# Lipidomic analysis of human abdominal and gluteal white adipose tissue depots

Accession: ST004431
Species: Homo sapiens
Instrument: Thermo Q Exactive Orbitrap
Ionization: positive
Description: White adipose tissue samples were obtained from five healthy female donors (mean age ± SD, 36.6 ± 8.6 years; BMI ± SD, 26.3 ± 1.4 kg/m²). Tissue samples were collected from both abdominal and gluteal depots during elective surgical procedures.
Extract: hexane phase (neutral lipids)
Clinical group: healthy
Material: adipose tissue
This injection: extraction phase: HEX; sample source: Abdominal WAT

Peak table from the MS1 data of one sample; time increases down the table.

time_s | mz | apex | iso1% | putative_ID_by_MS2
48 | 257.163 | 1.3e7 | 14 |
48 | 283.176 | 1.1e7 | - | C12H27O7+
48 | 300.202 | 1.0e7 | - | C12H26O7 [M+NH4]+
48 | 344.229 | 7.0e6 | - | C14H30O8 [M+NH4]+
48 | 388.255 | 3.4e6 | - |
48 | 305.158 | 2.2e6 | - |
48 | 432.281 | 1.9e6 | - |
51 | 332.169 | 3.1e6 | - |
51 | 264.145 | 3.1e6 | - | C11H22NO6+
51 | 328.197 | 3.0e6 | - | C13H30NO8+
51 | 314.218 | 2.9e6 | - |
51 | 272.111 | 2.8e6 | - |
53 | 251.186 | 4.0e6 | 13 |
61 | 274.275 | 1.5e7 | 17 |
61 | 552.412 | 4.1e6 | 32 |
61 | 508.386 | 3.9e6 | 29 | C26H54NO8+
61 | 464.360 | 3.2e6 | 24 |
61 | 272.259 | 3.1e6 | 15 |
61 | 290.270 | 2.4e6 | - | C16H36NO3+
61 | 420.333 | 2.0e6 | 26 |
64 | 406.281 | 2.8e6 | 23 |
85 | 320.208 | 4.8e6 | - | C15H30NO6+
88 | 294.207 | 6.5e7 | 19 | C17H28NO3+
88 | 322.238 | 3.5e7 | 20 |
88 | 277.181 | 7.8e6 | 18 | C17H25O3+
88 | 315.137 | 2.7e6 | 18 |
88 | 299.162 | 2.1e6 | - |
88 | 308.223 | 1.9e6 | 22 |
96 | 267.196 | 3.0e6 | 17 | C16H27O3+
109 | 301.142 | 6.4e6 | 18 |
109 | 279.160 | 3.9e6 | 18 | C16H23O4+
112 | 399.252 | 4.8e6 | 19 |
139 | 546.402 | 1.9e6 | 32 |
141 | 502.375 | 3.8e6 | 33 |
147 | 458.349 | 4.6e6 | 28 |
149 | 414.323 | 3.8e6 | 25 | C23H44NO5+
155 | 343.204 | 4.6e6 | 20 | C18H32O4P+
155 | 370.296 | 2.3e6 | 21 | C21H40NO4+
200 | 714.470 | 7.6e6 | 46 |
200 | 719.425 | 3.5e6 | 44 |
200 | 735.399 | 3.1e6 | 45 |
200 | 742.501 | 1.9e6 | 50 |
205 | 674.464 | 8.7e6 | 45 |
205 | 679.419 | 2.7e6 | 46 |
205 | 695.393 | 2.0e6 | 42 |
213 | 315.254 | 2.2e6 | 20 | Dibutyl sebacate, C18H34O4 [M+H]+
227 | 440.411 | 4.9e6 | 29 | C27H54NO3+
232 | 404.302 | 9.1e6 | 23 | C21H42NO6+
232 | 409.257 | 4.5e6 | 21 |
232 | 432.333 | 4.2e6 | 26 |
232 | 425.231 | 1.9e6 | - |
256 | 383.205 | 4.2e6 | - |
256 | 406.281 | 2.2e6 | 22 | C20H40NO7+
307 | 637.470 | 1.9e6 | 73 |
309 | 468.442 | 4.2e6 | 31 |
312 | 448.322 | 2.8e6 | 33 |
317 | 571.430 | 2.1e6 | - |
320 | 284.295 | 2.7e6 | 19 |
323 | 549.417 | 2.1e6 | 66 |
325 | 615.457 | 2.2e6 | - |
325 | 527.404 | 1.9e6 | 63 |
328 | 950.637 | 3.5e6 | 61 |
328 | 593.444 | 2.3e6 | 67 |
331 | 413.267 | 2.2e7 | 26 |
331 | 429.241 | 4.2e6 | 26 |
333 | 391.285 | 3.5e7 | 26 |
333 | 436.343 | 1.4e7 | 29 | C26H46NO4+
341 | 371.316 | 5.1e7 | 23 | Di(2-ethylhexyl) adipate, C22H42O4 [M+H]+
341 | 393.298 | 3.5e7 | 24 |
341 | 416.374 | 2.0e7 | 26 | C24H50NO4+
341 | 388.343 | 7.2e6 | 25 | C22H42O4 [M+NH4]+
341 | 409.272 | 3.8e6 | 22 |
341 | 259.191 | 2.0e6 | - |
355 | 368.426 | 4.3e6 | 27 |
360 | 934.642 | 2.8e7 | 64 |
360 | 955.571 | 9.8e6 | 60 |
360 | 939.597 | 8.8e6 | 64 |
360 | 962.673 | 5.2e6 | 66 |
376 | 441.299 | 2.6e6 | 28 |
382 | 419.317 | 3.3e6 | 26 | C26H43O4+
390 | 503.330 | 1.1e7 | 34 |
390 | 548.388 | 4.3e6 | 37 |
390 | 520.356 | 3.1e6 | 35 |
408 | 433.332 | 2.6e6 | 31 |
411 | 516.427 | 3.2e6 | - | C29H54O6 [M+NH4]+
411 | 455.314 | 2.1e6 | 28 |
414 | 488.396 | 6.8e6 | 30 |
414 | 493.351 | 4.0e6 | 29 |
424 | 647.424 | 1.9e6 | 50 |
435 | 492.406 | 1.2e7 | 33 | C30H54NO4+
440 | 469.330 | 2.3e7 | 31 |
440 | 485.304 | 5.1e6 | 33 |
451 | 469.366 | 4.9e6 | 35 |
451 | 429.374 | 4.9e6 | 35 | C29H49O2+
456 | 461.364 | 2.8e6 | 31 |
459 | 447.348 | 2.6e7 | 30 |
467 | 483.346 | 3.0e6 | 32 |
483 | 516.427 | 9.7e6 | 32 | C29H54O6 [M+NH4]+
483 | 521.383 | 6.0e6 | 33 | C29H54O6 [M+Na]+
483 | 544.459 | 3.1e6 | 35 | C31H58O6 [M+NH4]+
